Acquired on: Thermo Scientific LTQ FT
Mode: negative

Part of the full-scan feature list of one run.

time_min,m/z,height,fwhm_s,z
27.61,1268.589,1.4e4,9,1
27.61,945.167,1.1e4,32,-
27.61,1490.561,1.1e4,6,-
27.61,1488.560,1.1e4,9,-
27.61,947.164,5.9e3,32,1
27.61,728.202,5.8e3,18,-
27.64,656.797,1.5e4,9,-
27.64,839.190,1.3e4,35,-
27.64,553.288,1.0e4,14,-
27.64,477.141,8.0e3,42,-
27.64,733.160,6.2e3,39,1
27.66,1476.646,1.5e4,9,1
27.66,839.138,6.9e3,32,-
27.66,387.109,6.3e3,35,-
27.66,570.224,6.1e3,16,-
27.66,753.214,4.9e3,13,-
27.69,759.819,1.9e4,24,-
27.69,645.240,1.9e4,13,1
27.69,751.216,8.1e3,15,-
27.69,653.174,5.6e3,29,-
27.71,623.107,2.2e4,13,1
27.71,358.094,1.7e4,13,1
27.71,727.201,1.6e4,35,-
27.71,737.824,5.2e3,13,-
27.73,577.101,7.6e3,13,-
27.73,625.309,6.6e3,10,-
27.73,357.098,6.0e3,29,-
27.73,567.222,4.8e3,7,-
27.76,787.233,3.2e4,12,1
27.76,660.401,1.3e4,1037,1
27.76,953.297,8.0e3,15,-
27.76,643.176,5.4e3,21,-
27.76,741.227,5.3e3,12,-
27.76,968.246,5.2e3,6,-
27.78,311.114,1.5e4,15,-
27.78,355.104,1.0e4,18,-
27.78,374.071,1.0e4,13,-
27.78,901.341,4.8e3,12,-
27.81,767.817,1.0e4,17,2
27.81,160.957,6.2e3,55,-
